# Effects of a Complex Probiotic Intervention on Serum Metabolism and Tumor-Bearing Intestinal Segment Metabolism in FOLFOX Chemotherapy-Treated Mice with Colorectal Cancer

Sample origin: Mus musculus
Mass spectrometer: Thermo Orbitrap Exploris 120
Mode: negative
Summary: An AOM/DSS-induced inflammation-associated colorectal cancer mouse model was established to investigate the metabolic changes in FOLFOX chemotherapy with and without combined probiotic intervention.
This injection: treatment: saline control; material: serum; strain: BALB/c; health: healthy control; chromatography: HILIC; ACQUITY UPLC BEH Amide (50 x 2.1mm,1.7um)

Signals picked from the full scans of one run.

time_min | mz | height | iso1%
0.19 | 141.016 | 4.0e6 | -
0.21 | 365.032 | 9.7e6 | -
0.21 | 353.825 | 7.3e6 | -
0.22 | 465.303 | 2.4e9 | 30
0.22 | 188.985 | 1.4e8 | 7
0.22 | 479.318 | 9.3e7 | 31
0.22 | 201.022 | 6.4e7 | 8
0.22 | 931.612 | 4.3e7 | 57
0.22 | 349.001 | 3.4e7 | 18
0.22 | 117.020 | 3.2e7 | -
0.22 | 493.333 | 3.2e7 | 34
0.22 | 204.980 | 1.2e7 | -
0.22 | 265.147 | 1.1e7 | -
0.22 | 351.017 | 7.1e6 | -
0.22 | 505.333 | 6.0e6 | -
0.22 | 245.011 | 5.4e6 | -
0.22 | 109.029 | 2.7e6 | -
0.22 | 291.035 | 2.4e6 | -
0.22 | 563.279 | 2.1e6 | -
0.23 | 187.006 | 6.3e8 | 8
0.23 | 172.991 | 5.3e8 | 7
0.23 | 321.042 | 2.0e8 | 17
0.23 | 339.198 | 7.9e7 | 19
0.23 | 477.302 | 5.2e7 | 29
0.23 | 333.006 | 4.8e7 | 17
0.23 | 203.001 | 3.7e7 | 7
0.23 | 463.287 | 2.2e7 | 32
0.23 | 363.016 | 1.5e7 | 17
0.23 | 245.048 | 1.3e7 | -
0.23 | 491.318 | 1.1e7 | 32
0.23 | 93.034 | 9.1e6 | -
0.23 | 259.082 | 8.3e6 | -
0.23 | 153.019 | 8.0e6 | -
0.23 | 107.050 | 7.1e6 | -
0.23 | 173.990 | 4.2e6 | -
0.23 | 485.280 | 3.2e6 | -
0.24 | 311.167 | 1.3e8 | 18
0.24 | 325.183 | 1.0e8 | 20
0.24 | 297.152 | 4.3e7 | 17
0.24 | 678.311 | 2.1e7 | -
0.24 | 495.276 | 3.6e6 | -
0.24 | 509.328 | 2.5e6 | 34
0.25 | 212.001 | 3.0e9 | 9
0.25 | 188.001 | 1.7e7 | -
0.25 | 79.957 | 1.3e7 | -
0.25 | 462.966 | 9.0e6 | 18
0.25 | 79.955 | 7.5e6 | -
0.25 | 126.904 | 5.0e6 | -
0.25 | 447.995 | 3.9e6 | -
0.25 | 301.037 | 2.1e6 | -
0.26 | 602.444 | 4.1e7 | 37
0.26 | 677.533 | 2.9e7 | -
0.26 | 574.448 | 2.7e7 | -
0.26 | 425.162 | 2.4e7 | -
0.26 | 588.464 | 2.3e7 | -
0.26 | 675.517 | 1.9e7 | -
0.26 | 112.985 | 1.6e7 | -
0.26 | 651.518 | 1.6e7 | -
0.26 | 616.459 | 1.4e7 | 34
0.26 | 217.017 | 1.4e7 | -
0.26 | 679.547 | 1.4e7 | -
0.26 | 223.027 | 1.3e7 | -
0.26 | 239.058 | 1.0e7 | -
0.26 | 470.068 | 1.0e7 | -
0.26 | 337.037 | 9.2e6 | -
0.26 | 986.751 | 8.7e6 | 68
0.26 | 984.738 | 8.3e6 | 70
0.26 | 498.099 | 8.0e6 | -
0.26 | 165.040 | 7.6e6 | -
0.26 | 313.077 | 7.2e6 | -
0.26 | 132.045 | 6.6e6 | -
0.26 | 960.737 | 6.3e6 | 54
0.26 | 1012.767 | 6.2e6 | 77
0.26 | 1010.752 | 5.7e6 | -
0.26 | 588.429 | 5.3e6 | -
0.26 | 725.532 | 4.4e6 | -
0.26 | 723.516 | 3.9e6 | 57
0.27 | 417.321 | 4.5e7 | -
0.27 | 653.298 | 4.0e7 | 38
0.27 | 413.197 | 1.5e7 | -
0.27 | 233.011 | 8.4e6 | -
0.29 | 181.991 | 5.0e7 | -
0.29 | 239.128 | 4.4e7 | -
0.29 | 606.464 | 7.4e6 | -
0.29 | 218.996 | 6.5e6 | -
0.30 | 195.138 | 4.4e7 | -
0.30 | 311.294 | 1.6e7 | -
0.30 | 213.185 | 2.4e6 | -
0.31 | 279.232 | 1.6e9 | 19
0.31 | 281.247 | 1.2e9 | 20
0.31 | 303.232 | 7.1e8 | 22
0.31 | 283.263 | 5.8e8 | 19
0.31 | 327.231 | 5.5e8 | 25
0.31 | 561.486 | 5.5e7 | 41
0.31 | 305.247 | 5.2e7 | 22
0.31 | 329.247 | 5.0e7 | 24
0.31 | 563.502 | 4.9e7 | 35
0.31 | 535.471 | 4.7e7 | 39
0.31 | 537.487 | 4.2e7 | 42
0.31 | 293.174 | 4.2e7 | -
0.31 | 559.471 | 4.1e7 | -
0.31 | 309.278 | 3.6e7 | -
0.31 | 301.216 | 3.2e7 | 15
0.31 | 539.502 | 2.5e7 | -
0.31 | 565.518 | 2.2e7 | 50
0.31 | 307.263 | 2.2e7 | 23
0.31 | 297.242 | 2.0e7 | -
0.31 | 631.471 | 1.6e7 | -
0.31 | 583.470 | 1.5e7 | 35
0.31 | 297.279 | 1.2e7 | 19
0.31 | 585.486 | 1.1e7 | 39
0.31 | 774.540 | 1.1e7 | 70
0.31 | 295.226 | 1.1e7 | -
0.31 | 267.231 | 1.0e7 | -
0.31 | 533.455 | 9.3e6 | -
0.31 | 750.541 | 9.1e6 | -
0.31 | 237.148 | 9.1e6 | -
0.31 | 557.455 | 9.0e6 | -
0.31 | 608.474 | 7.5e6 | -
0.31 | 776.556 | 7.2e6 | -
0.31 | 747.513 | 7.0e6 | -
0.31 | 567.534 | 6.1e6 | -
0.31 | 587.502 | 5.3e6 | -
0.31 | 295.262 | 5.2e6 | -
0.31 | 766.535 | 4.4e6 | -
0.31 | 199.169 | 3.4e6 | -
0.31 | 742.535 | 2.7e6 | -
0.31 | 213.148 | 2.3e6 | -
0.31 | 321.242 | 2.2e6 | -
0.32 | 816.572 | 6.4e7 | 48
0.32 | 844.603 | 3.0e7 | 54
0.32 | 840.572 | 2.2e7 | 44
0.32 | 864.572 | 1.2e7 | 54
0.32 | 868.603 | 1.1e7 | 60
0.32 | 842.587 | 1.0e7 | 52
0.32 | 892.603 | 3.0e6 | -
0.32 | 90.730 | 2.5e6 | -
0.33 | 129.055 | 4.9e7 | -
0.33 | 819.548 | 9.6e6 | 60
0.33 | 871.577 | 2.7e6 | -
0.34 | 847.578 | 7.8e6 | -
0.34 | 1038.804 | 6.6e6 | 47
0.34 | 1040.818 | 5.9e6 | 61
0.34 | 249.006 | 5.5e6 | -
0.34 | 1036.789 | 5.5e6 | 60
0.34 | 1064.820 | 5.0e6 | 60
0.34 | 1066.834 | 3.9e6 | 58
0.34 | 337.234 | 2.7e6 | -
0.35 | 427.268 | 3.7e6 | -
0.35 | 429.284 | 3.6e6 | 28
0.35 | 1060.789 | 3.3e6 | 81
0.35 | 1062.804 | 2.9e6 | -
0.35 | 361.235 | 2.5e6 | -
0.35 | 1088.819 | 2.4e6 | 80
0.35 | 1090.834 | 2.3e6 | 35
0.35 | 204.980 | 2.2e6 | -
0.35 | 363.250 | 2.1e6 | -
0.36 | 254.980 | 3.9e7 | -
0.36 | 283.254 | 1.7e7 | 9
0.36 | 375.219 | 7.5e6 | 27
0.36 | 377.235 | 7.2e6 | 27
0.36 | 429.193 | 6.0e6 | -
0.36 | 379.251 | 4.3e6 | 26
0.36 | 1084.790 | 2.3e6 | 81
0.36 | 627.459 | 2.1e6 | -
0.37 | 561.486 | 3.1e7 | 41
0.37 | 563.502 | 2.8e7 | 41
0.37 | 565.518 | 1.1e7 | -
0.37 | 631.470 | 1.0e7 | 53
0.37 | 583.470 | 8.0e6 | 50
0.37 | 585.485 | 8.0e6 | 34
0.37 | 607.470 | 7.9e6 | 53
0.37 | 283.242 | 5.3e6 | -
0.37 | 609.484 | 4.2e6 | -
0.37 | 587.501 | 3.8e6 | -
0.37 | 605.453 | 3.3e6 | -
0.37 | 415.214 | 2.8e6 | -
0.37 | 182.045 | 2.6e6 | -
0.37 | 282.242 | 2.6e6 | -
0.37 | 673.444 | 2.4e6 | -
0.37 | 589.516 | 2.1e6 | -
0.38 | 255.232 | 1.4e9 | 17
0.38 | 253.216 | 1.3e8 | 17
0.38 | 277.216 | 9.6e7 | 18
0.38 | 328.235 | 9.4e7 | 8
0.38 | 535.471 | 3.6e7 | 39
0.38 | 511.471 | 3.2e7 | 37
0.38 | 269.247 | 3.1e7 | 14
0.38 | 427.178 | 3.0e7 | 22
0.38 | 559.471 | 2.9e7 | 40
0.38 | 537.487 | 2.5e7 | 36
0.38 | 344.152 | 1.6e7 | -
0.38 | 539.502 | 1.5e7 | 45
0.38 | 655.470 | 1.3e7 | 46
0.38 | 263.022 | 1.0e7 | -
0.38 | 533.455 | 8.0e6 | 37
0.38 | 509.455 | 6.1e6 | -
0.38 | 567.533 | 4.1e6 | 49
0.38 | 581.453 | 3.2e6 | 49
0.38 | 629.451 | 3.0e6 | 32
0.38 | 275.200 | 2.9e6 | -
0.38 | 167.061 | 2.9e6 | -
0.40 | 227.201 | 1.7e8 | 15
0.40 | 225.185 | 2.5e7 | 15
0.40 | 241.216 | 1.8e7 | 19
0.40 | 171.055 | 1.7e7 | -
0.40 | 351.219 | 1.2e7 | 24
0.40 | 249.185 | 1.0e7 | -
0.40 | 251.201 | 9.7e6 | 14
0.40 | 403.268 | 7.8e6 | -
0.40 | 173.071 | 4.7e6 | -
0.40 | 239.200 | 3.5e6 | -
0.40 | 213.185 | 3.1e6 | -
0.40 | 148.040 | 2.5e6 | -
0.41 | 736.516 | 2.6e8 | -
0.41 | 237.148 | 8.6e7 | -
0.41 | 199.169 | 3.0e7 | -
0.41 | 343.226 | 2.5e7 | -
0.41 | 223.169 | 1.9e7 | -
0.41 | 317.211 | 1.5e7 | 24
0.41 | 197.154 | 8.2e6 | -
0.41 | 750.533 | 7.0e6 | -
0.41 | 762.501 | 2.4e6 | -
0.42 | 319.226 | 3.6e8 | 22
0.42 | 297.242 | 7.1e7 | 19
0.42 | 295.226 | 3.2e7 | 20
0.42 | 883.530 | 3.1e7 | 52
0.42 | 163.039 | 3.0e7 | -
0.42 | 299.258 | 1.6e7 | -
0.42 | 747.514 | 9.9e6 | 45
0.42 | 171.138 | 9.5e6 | -
0.42 | 773.530 | 9.0e6 | 55
0.42 | 309.169 | 8.8e6 | -
0.42 | 169.122 | 6.0e6 | -
0.42 | 195.138 | 5.9e6 | -
0.42 | 775.544 | 4.9e6 | -
0.42 | 321.242 | 4.8e6 | -
0.42 | 205.034 | 4.7e6 | -
0.42 | 859.529 | 3.0e6 | 52
0.42 | 855.499 | 3.0e6 | 43
0.42 | 222.991 | 2.6e6 | -
0.43 | 129.055 | 6.1e8 | 6
0.43 | 293.174 | 7.5e7 | -
0.43 | 157.123 | 5.4e7 | -
0.43 | 221.154 | 1.1e7 | -
0.43 | 335.221 | 9.5e6 | 18
0.43 | 557.455 | 7.3e6 | 39
0.43 | 267.195 | 6.2e6 | 15
0.43 | 269.211 | 6.1e6 | 13
0.43 | 279.195 | 5.1e6 | -
0.43 | 501.393 | 4.3e6 | 32
0.43 | 503.408 | 2.7e6 | 32
0.43 | 477.393 | 2.6e6 | 30
0.43 | 265.179 | 2.4e6 | -
0.44 | 239.164 | 1.8e7 | 16
0.44 | 241.180 | 1.6e7 | 15
0.44 | 185.117 | 1.3e7 | 11
0.44 | 158.201 | 9.0e6 | -
0.44 | 143.107 | 6.6e6 | -
0.44 | 187.133 | 6.3e6 | -
0.44 | 80.916 | 3.5e6 | -
0.44 | 78.918 | 3.1e6 | -
0.44 | 914.643 | 2.2e6 | -
0.44 | 447.346 | 2.1e6 | 29
0.45 | 431.209 | 1.9e7 | 22
0.45 | 447.132 | 1.4e7 | 20
0.45 | 188.951 | 2.9e6 | -
0.45 | 243.195 | 2.6e6 | -
0.45 | 183.102 | 2.5e6 | -
0.45 | 331.190 | 2.4e6 | -
0.46 | 297.133 | 6.3e6 | 18
0.46 | 251.128 | 4.8e6 | -
0.47 | 80.916 | 1.3e8 | -
0.47 | 78.919 | 1.1e8 | -
0.47 | 202.050 | 6.2e7 | 12
0.47 | 313.237 | 6.2e6 | 17
0.47 | 213.149 | 3.7e6 | 16
0.47 | 838.477 | 2.4e6 | 47
0.47 | 182.824 | 2.3e6 | -
0.48 | 115.040 | 1.3e8 | 5
0.48 | 455.315 | 4.1e6 | 37
0.48 | 866.507 | 2.5e6 | 41
0.48 | 864.508 | 2.3e6 | 45
0.48 | 836.477 | 2.1e6 | 56
0.49 | 80.917 | 9.4e7 | -
0.49 | 253.143 | 6.0e6 | 14
0.51 | 359.185 | 3.1e6 | 20
0.51 | 761.579 | 2.2e6 | 46
0.52 | 315.253 | 2.7e6 | -
0.53 | 904.641 | 3.4e6 | -
0.53 | 141.016 | 3.2e6 | -
0.54 | 876.608 | 5.7e6 | 57
0.54 | 906.659 | 5.3e6 | 55
0.54 | 882.657 | 2.6e6 | 43
0.54 | 880.642 | 2.4e6 | 50
0.55 | 892.603 | 5.9e7 | 53
0.55 | 890.587 | 1.5e7 | 55
0.55 | 89.024 | 7.6e6 | -
0.55 | 87.008 | 7.5e6 | -
0.55 | 115.076 | 5.4e6 | -
0.55 | 852.609 | 5.3e6 | 50
0.55 | 824.577 | 5.1e6 | 50
0.55 | 878.626 | 3.7e6 | 52
0.55 | 850.592 | 3.1e6 | 54
0.55 | 848.576 | 3.0e6 | 71
0.55 | 854.624 | 2.8e6 | 48
0.55 | 888.572 | 2.3e6 | 57
0.55 | 99.178 | 2.3e6 | -
0.55 | 187.133 | 2.3e6 | 10
0.56 | 868.604 | 1.3e8 | 52
0.56 | 111.019 | 2.7e7 | 5
0.56 | 802.572 | 1.8e7 | 53
0.56 | 113.024 | 1.3e7 | -
0.56 | 248.079 | 6.4e6 | 26
0.56 | 96.512 | 5.5e6 | -
0.56 | 871.579 | 4.0e6 | 48
0.56 | 800.555 | 3.1e6 | 49
0.56 | 882.615 | 2.8e6 | 68
0.56 | 96.623 | 2.7e6 | -
0.56 | 345.205 | 2.5e6 | 22
0.56 | 878.581 | 2.3e6 | 50
0.57 | 864.572 | 9.4e7 | 56
0.57 | 774.541 | 7.5e7 | 46
0.57 | 778.570 | 2.1e7 | 47
0.57 | 804.586 | 1.8e7 | 56
0.57 | 772.525 | 1.3e7 | 50
0.57 | 854.584 | 4.7e6 | 52
0.57 | 96.064 | 4.0e6 | -
0.57 | 760.525 | 3.4e6 | 51
0.57 | 86.060 | 3.1e6 | -
0.57 | 843.548 | 3.1e6 | -
0.57 | 928.587 | 2.7e6 | 46
0.57 | 826.595 | 2.7e6 | 68
0.57 | 867.548 | 2.2e6 | -
0.58 | 840.572 | 1.2e8 | 51
0.58 | 746.510 | 8.3e7 | 45
0.58 | 750.540 | 5.4e7 | 49
0.58 | 776.555 | 5.3e7 | 47
0.58 | 722.510 | 4.4e7 | 47
0.58 | 748.524 | 3.7e7 | 42
0.58 | 780.587 | 1.7e7 | 46
0.58 | 93.397 | 5.3e6 | -
0.58 | 858.618 | 4.3e6 | 49
0.58 | 82.946 | 3.7e6 | -
0.58 | 93.509 | 2.6e6 | -
0.58 | 900.555 | 2.4e6 | 55
0.58 | 577.481 | 2.3e6 | 49
0.58 | 83.394 | 2.2e6 | -
0.58 | 736.525 | 2.2e6 | 60
0.59 | 844.603 | 1.4e8 | 51
0.59 | 752.555 | 2.7e7 | 44
0.59 | 90.730 | 9.0e6 | -
0.59 | 790.533 | 5.8e6 | 51
0.59 | 93.845 | 5.8e6 | -
0.59 | 101.024 | 3.9e6 | -
0.59 | 241.082 | 3.6e6 | -
0.59 | 847.579 | 3.5e6 | -
0.59 | 93.957 | 2.7e6 | -
0.59 | 535.398 | 2.5e6 | 33
0.59 | 788.517 | 2.3e6 | 54
0.60 | 830.587 | 7.2e6 | 47
0.60 | 90.842 | 5.9e6 | -
0.62 | 816.573 | 3.0e8 | 48
0.62 | 819.549 | 8.1e6 | 52
0.62 | 814.557 | 3.1e6 | 38
0.63 | 85.029 | 6.3e6 | -
0.64 | 766.535 | 2.6e7 | 48
0.64 | 728.556 | 2.4e7 | 46
0.64 | 738.504 | 1.8e7 | 44
0.64 | 740.519 | 1.5e7 | 42
0.64 | 762.504 | 1.4e7 | 48
0.64 | 726.541 | 1.3e7 | 42
0.64 | 700.525 | 1.3e7 | 38
0.64 | 698.510 | 1.1e7 | 42
0.64 | 764.517 | 7.2e6 | 37
0.64 | 754.568 | 5.9e6 | 36
0.64 | 725.528 | 4.2e6 | -
0.64 | 782.598 | 3.2e6 | 34
0.64 | 149.060 | 3.1e6 | -
0.64 | 501.298 | 2.9e6 | 29
0.65 | 742.536 | 5.5e7 | 46
0.65 | 714.505 | 3.2e7 | 40
0.65 | 255.232 | 1.9e7 | 15
0.65 | 792.573 | 1.4e7 | 47
0.65 | 716.519 | 1.3e7 | 38
0.65 | 171.102 | 9.5e6 | 10
0.65 | 279.232 | 9.2e6 | 18
0.65 | 281.247 | 8.1e6 | 24
0.65 | 283.263 | 7.5e6 | 18
0.65 | 756.588 | 7.4e6 | 45
0.65 | 463.341 | 7.0e6 | 29
0.65 | 188.071 | 6.2e6 | -
0.65 | 165.055 | 5.9e6 | 12
0.65 | 271.190 | 5.4e6 | 20
0.65 | 333.206 | 4.7e6 | -
0.65 | 101.024 | 4.6e6 | -
0.65 | 329.174 | 3.9e6 | -
0.65 | 115.039 | 3.8e6 | -
0.65 | 883.530 | 3.7e6 | 45
0.65 | 860.562 | 3.4e6 | 49
